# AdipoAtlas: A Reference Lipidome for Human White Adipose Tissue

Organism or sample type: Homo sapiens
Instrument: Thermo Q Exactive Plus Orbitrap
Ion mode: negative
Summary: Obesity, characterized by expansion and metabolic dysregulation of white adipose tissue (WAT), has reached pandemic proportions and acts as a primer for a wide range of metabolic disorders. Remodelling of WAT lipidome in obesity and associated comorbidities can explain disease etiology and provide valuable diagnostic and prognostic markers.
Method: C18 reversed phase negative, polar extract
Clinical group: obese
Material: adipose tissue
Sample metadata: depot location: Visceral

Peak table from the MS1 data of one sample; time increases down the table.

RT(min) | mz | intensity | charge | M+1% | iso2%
16.06 | 158.975 | 9.9e5 | - | - | -
16.06 | 157.012 | 1.6e5 | - | - | -
16.06 | 159.975 | 1.3e5 | - | - | -
16.06 | 136.872 | 8.3e4 | - | - | -
16.06 | 663.536 | 6.1e4 | - | - | -
16.06 | 190.891 | 5.8e4 | - | - | -
16.06 | 227.969 | 4.1e4 | - | - | -
16.06 | 170.833 | 4.1e4 | - | - | -
16.07 | 333.898 | 7.0e4 | - | - | -
16.07 | 146.901 | 5.5e4 | - | - | -
16.07 | 124.991 | 4.7e4 | - | - | -
16.08 | 788.544 | 2.3e5 | 1 | 42 | 15
16.08 | 101.934 | 6.9e4 | - | - | -
16.08 | 387.114 | 4.6e4 | - | - | -
16.09 | 226.966 | 1.0e6 | 1 | 13 | 13
16.09 | 100.933 | 5.0e5 | - | - | -
16.09 | 739.540 | 3.1e5 | - | - | -
16.09 | 108.935 | 2.9e5 | - | - | -
16.09 | 159.979 | 2.1e5 | - | - | -
16.09 | 146.961 | 1.9e5 | - | - | -
16.09 | 154.933 | 9.5e4 | - | - | -
16.09 | 265.148 | 7.7e4 | - | - | -
16.09 | 198.922 | 7.5e4 | - | - | -
16.09 | 144.904 | 6.9e4 | - | - | -
16.09 | 784.550 | 6.3e4 | - | - | -
16.09 | 156.929 | 5.7e4 | - | - | -
16.09 | 200.919 | 4.9e4 | - | - | -
16.09 | 188.894 | 4.0e4 | - | - | -
16.09 | 192.929 | 4.0e4 | - | - | -
16.09 | 311.169 | 4.0e4 | - | - | -
16.10 | 110.934 | 1.2e5 | - | - | -
16.10 | 130.983 | 1.1e5 | 1 | 14 | -
16.10 | 152.925 | 1.1e5 | - | - | -
16.10 | 811.531 | 7.4e4 | - | - | -
16.10 | 852.576 | 6.9e4 | 1 | 50 | -
16.10 | 144.895 | 4.3e4 | - | - | -
16.11 | 176.960 | 5.9e4 | - | - | -
16.12 | 146.938 | 8.8e4 | - | - | -
16.12 | 190.928 | 8.6e4 | - | - | -
16.12 | 743.556 | 8.3e4 | - | - | -
